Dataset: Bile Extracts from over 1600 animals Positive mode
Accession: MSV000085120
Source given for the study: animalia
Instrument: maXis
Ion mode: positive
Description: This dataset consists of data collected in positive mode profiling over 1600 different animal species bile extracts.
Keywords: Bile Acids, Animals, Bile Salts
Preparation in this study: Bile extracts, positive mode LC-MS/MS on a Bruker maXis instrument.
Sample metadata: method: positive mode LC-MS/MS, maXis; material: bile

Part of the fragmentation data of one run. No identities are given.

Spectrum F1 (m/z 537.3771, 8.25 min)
peaks <- data.frame(mzs = c(117.0890, 135.1215, 149.1353, 225.0884, 256.2640, 271.2601, 284.2864, 313.2668, 495.2648, 495.3011, 496.2964, 535.3243, 535.3710, 537.3777),
  intensities = c(5, 7, 6, 4, 5, 100, 4, 6, 5, 8, 4, 10, 11, 48))

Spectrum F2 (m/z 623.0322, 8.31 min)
peaks <- data.frame(mzs = c(331.9572, 351.9622, 393.9713, 413.9757, 455.9882, 457.9897, 475.9913, 477.9864, 540.0060, 541.0099, 558.0174, 620.4633, 621.4242, 623.0337),
  intensities = c(12, 11, 25, 21, 26, 11, 24, 34, 94, 10, 37, 11, 13, 100))

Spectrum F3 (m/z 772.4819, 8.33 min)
peaks <- data.frame(mzs = c(148.0057, 184.0741, 335.2368, 337.2466, 411.2408, 462.2661, 484.2447, 502.2582, 518.2570, 536.2580, 647.4680, 648.4694, 769.5080, 772.4848),
  intensities = c(62, 20, 22, 21, 28, 31, 22, 23, 23, 22, 100, 48, 19, 63))

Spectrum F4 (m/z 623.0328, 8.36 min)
peaks <- data.frame(mzs = c(331.9521, 351.9561, 393.9697, 413.9780, 415.9724, 455.9880, 475.9948, 477.9878, 540.0068, 541.0071, 558.0115, 621.4185, 621.4577, 623.0338),
  intensities = c(9, 12, 21, 16, 15, 16, 26, 31, 100, 14, 30, 7, 7, 95))

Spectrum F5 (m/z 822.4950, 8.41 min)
peaks <- data.frame(mzs = c(148.0055, 395.2538, 462.2716, 484.2478, 485.2449, 502.2578, 503.2632, 520.2643, 679.4686, 680.4728, 697.4822, 698.4816, 804.4868, 822.5005),
  intensities = c(84, 38, 14, 97, 21, 77, 21, 33, 22, 18, 100, 46, 16, 44))

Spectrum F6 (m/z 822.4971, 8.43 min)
peaks <- data.frame(mzs = c(148.0060, 337.2527, 395.2542, 462.2647, 484.2475, 485.2554, 502.2563, 503.2582, 520.2686, 679.4755, 697.4833, 698.4868, 820.4794, 822.4991),
  intensities = c(100, 22, 46, 32, 94, 30, 66, 19, 34, 25, 94, 42, 25, 34))

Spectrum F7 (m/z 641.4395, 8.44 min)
peaks <- data.frame(mzs = c(261.1803, 289.1428, 357.2092, 361.2050, 363.1812, 363.2121, 371.2159, 385.1993, 387.2115, 388.2198, 389.2234, 413.2278, 639.4255, 641.4343),
  intensities = c(8, 26, 11, 15, 14, 37, 8, 11, 86, 15, 22, 18, 42, 100))

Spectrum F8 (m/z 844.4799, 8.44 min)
peaks <- data.frame(mzs = c(148.0042, 184.0729, 335.2344, 484.2560, 502.2595, 503.2560, 542.2561, 543.2442, 544.2628, 631.4724, 721.4566, 721.5023, 841.5121, 844.4772),
  intensities = c(32, 33, 13, 25, 15, 12, 89, 16, 11, 13, 15, 15, 13, 100))

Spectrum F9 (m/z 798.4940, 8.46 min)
peaks <- data.frame(mzs = c(148.0055, 319.2428, 337.2521, 395.2526, 462.2646, 463.2685, 484.2485, 502.2569, 503.2664, 520.2682, 655.4652, 673.4800, 674.4814, 798.4945),
  intensities = c(77, 17, 53, 31, 74, 25, 54, 53, 19, 24, 24, 100, 40, 50))

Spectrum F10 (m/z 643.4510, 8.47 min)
peaks <- data.frame(mzs = c(289.1386, 315.1490, 355.2653, 361.1960, 363.2097, 364.2188, 375.2046, 387.2112, 388.2227, 389.2296, 413.2257, 640.4240, 641.4293, 643.4531),
  intensities = c(10, 11, 21, 20, 35, 10, 17, 58, 10, 30, 16, 12, 71, 100))

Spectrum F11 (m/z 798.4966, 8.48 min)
peaks <- data.frame(mzs = c(148.0063, 337.2499, 395.2527, 462.2656, 484.2483, 485.2460, 502.2586, 503.2621, 520.2673, 655.4759, 673.4805, 674.4854, 780.4732, 798.4963),
  intensities = c(82, 32, 35, 38, 75, 18, 64, 17, 23, 21, 100, 45, 12, 37))

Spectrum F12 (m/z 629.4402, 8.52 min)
peaks <- data.frame(mzs = c(317.1745, 333.2055, 335.1838, 345.1994, 347.1909, 347.2202, 349.2426, 361.2427, 363.2104, 371.2244, 427.2812, 626.4443, 627.4454, 629.4360),
  intensities = c(34, 17, 64, 19, 25, 41, 13, 15, 23, 20, 12, 15, 100, 77))

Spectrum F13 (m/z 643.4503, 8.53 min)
peaks <- data.frame(mzs = c(347.1792, 351.2149, 361.1881, 363.2133, 364.2169, 385.2059, 387.2124, 389.2162, 391.2441, 413.2303, 640.4391, 640.4640, 641.4246, 643.4442),
  intensities = c(20, 10, 13, 53, 10, 16, 48, 23, 11, 11, 10, 12, 63, 100))

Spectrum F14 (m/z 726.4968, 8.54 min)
peaks <- data.frame(mzs = c(126.0237, 159.1190, 199.1504, 208.0642, 209.1339, 213.1647, 227.1441, 228.1471, 319.2412, 337.2507, 338.2545, 462.2654, 463.2688, 464.2672),
  intensities = c(13, 6, 11, 14, 15, 10, 26, 7, 27, 67, 17, 100, 30, 9))

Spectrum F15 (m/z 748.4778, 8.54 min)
peaks <- data.frame(mzs = c(148.0060, 395.2553, 396.2508, 484.2456, 485.2541, 502.2569, 503.2635, 520.2687, 605.4495, 606.4564, 623.4612, 624.4636, 730.4677, 748.4769),
  intensities = c(75, 37, 11, 68, 27, 57, 17, 26, 25, 13, 100, 46, 15, 46))

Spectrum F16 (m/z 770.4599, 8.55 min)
peaks <- data.frame(mzs = c(148.0058, 227.1402, 462.2622, 518.2510, 542.1295, 542.2507, 543.2537, 544.2582, 647.4769, 767.4802, 767.5142, 768.4761, 768.5267, 770.4625),
  intensities = c(4, 4, 5, 5, 3, 91, 23, 8, 3, 4, 3, 4, 4, 100))

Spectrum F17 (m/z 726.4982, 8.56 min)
peaks <- data.frame(mzs = c(126.0246, 199.1487, 208.0649, 209.1342, 213.1647, 227.1422, 227.1801, 319.2394, 320.2439, 337.2505, 338.2545, 462.2656, 463.2694, 464.2682),
  intensities = c(14, 10, 12, 14, 11, 25, 8, 26, 7, 61, 18, 100, 27, 8))

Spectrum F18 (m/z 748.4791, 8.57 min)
peaks <- data.frame(mzs = c(148.0054, 337.2472, 395.2511, 484.2481, 485.2513, 502.2590, 503.2611, 520.2711, 605.4543, 606.4519, 623.4659, 624.4673, 730.4695, 748.4754),
  intensities = c(60, 11, 30, 67, 25, 62, 20, 25, 28, 10, 100, 49, 14, 44))

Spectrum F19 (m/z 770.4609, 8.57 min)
peaks <- data.frame(mzs = c(148.0044, 335.2428, 337.2512, 462.2702, 484.2368, 502.2578, 542.2513, 543.2556, 544.2625, 649.4505, 767.4529, 767.4989, 768.4943, 770.4637),
  intensities = c(5, 3, 3, 4, 3, 6, 100, 32, 7, 4, 4, 7, 4, 87))

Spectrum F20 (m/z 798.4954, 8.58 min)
peaks <- data.frame(mzs = c(148.0065, 184.0752, 337.2532, 395.2503, 462.2641, 484.2471, 485.2490, 502.2579, 542.2555, 655.4695, 673.4852, 674.4920, 796.4780, 798.4951),
  intensities = c(81, 46, 37, 34, 27, 100, 33, 75, 52, 28, 72, 33, 51, 55))

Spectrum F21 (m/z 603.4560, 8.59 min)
peaks <- data.frame(mzs = c(209.1153, 249.1430, 319.1898, 321.1946, 335.1924, 337.2412, 345.1979, 347.2213, 348.2159, 349.2346, 350.2323, 373.2252, 601.4317, 603.4507),
  intensities = c(42, 17, 15, 10, 8, 7, 9, 39, 8, 100, 21, 7, 45, 73))

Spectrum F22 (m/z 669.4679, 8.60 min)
peaks <- data.frame(mzs = c(315.1626, 385.2020, 387.2104, 388.2106, 389.2259, 412.2257, 412.2810, 413.2245, 413.2826, 414.2303, 415.2434, 666.4435, 667.4566, 669.4702),
  intensities = c(11, 15, 56, 11, 16, 8, 44, 45, 16, 8, 17, 13, 85, 100))

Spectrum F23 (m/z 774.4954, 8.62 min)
peaks <- data.frame(mzs = c(148.0057, 395.2547, 484.2484, 485.2493, 502.2571, 503.2624, 520.2690, 631.4683, 632.4763, 649.4805, 650.4843, 651.4913, 756.4890, 774.4942),
  intensities = c(66, 32, 63, 20, 62, 22, 28, 25, 14, 100, 46, 9, 20, 46))

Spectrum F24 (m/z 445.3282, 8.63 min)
peaks <- data.frame(mzs = c(101.0531, 117.0679, 137.0574, 139.0770, 152.1125, 163.0735, 165.0890, 167.0720, 180.1424, 181.0862, 223.1295, 279.2157, 443.3118, 445.3236),
  intensities = c(6, 6, 6, 26, 5, 9, 6, 6, 5, 8, 5, 6, 7, 100))

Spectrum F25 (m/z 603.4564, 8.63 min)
peaks <- data.frame(mzs = c(209.1144, 249.1433, 319.1849, 321.2015, 322.2103, 327.1951, 345.2006, 347.2169, 348.2017, 349.1594, 349.2337, 350.2425, 601.4454, 603.4547),
  intensities = c(42, 12, 13, 46, 13, 21, 27, 43, 16, 9, 64, 14, 55, 100))

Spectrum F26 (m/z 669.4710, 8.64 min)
peaks <- data.frame(mzs = c(227.1481, 315.1618, 337.2534, 354.2798, 385.1885, 387.2119, 388.2063, 389.2298, 412.2784, 413.2302, 415.2442, 666.4615, 667.4551, 669.4677),
  intensities = c(7, 8, 14, 22, 12, 49, 10, 23, 10, 36, 17, 10, 83, 100))

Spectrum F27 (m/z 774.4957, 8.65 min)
peaks <- data.frame(mzs = c(148.0060, 395.2521, 484.2489, 485.2516, 502.2585, 503.2592, 520.2692, 631.4698, 632.4749, 649.4793, 650.4840, 651.4874, 756.4894, 774.4952),
  intensities = c(68, 30, 65, 20, 62, 17, 29, 27, 11, 100, 40, 10, 18, 43))

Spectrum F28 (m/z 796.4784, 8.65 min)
peaks <- data.frame(mzs = c(184.0753, 319.2460, 337.2544, 462.2684, 484.2523, 485.2566, 502.2581, 542.2518, 543.2517, 544.2578, 673.4879, 793.4766, 794.5160, 796.4765),
  intensities = c(6, 2, 4, 4, 3, 2, 2, 83, 23, 11, 4, 2, 3, 100))

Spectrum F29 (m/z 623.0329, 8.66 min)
peaks <- data.frame(mzs = c(331.9546, 351.9587, 393.9671, 413.9773, 415.9725, 455.9869, 457.9831, 475.9891, 477.9897, 540.0047, 541.0021, 558.0126, 621.4343, 623.0324),
  intensities = c(16, 12, 21, 13, 18, 22, 10, 23, 39, 100, 14, 34, 13, 96))

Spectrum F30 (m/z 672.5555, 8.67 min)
peaks <- data.frame(mzs = c(159.1183, 184.0730, 209.1312, 227.1449, 227.1791, 319.2376, 337.2499, 338.2559, 354.2775, 355.2817, 387.2128, 389.2300, 669.4657, 670.4670),
  intensities = c(16, 56, 20, 33, 11, 26, 71, 18, 100, 29, 17, 11, 25, 17))
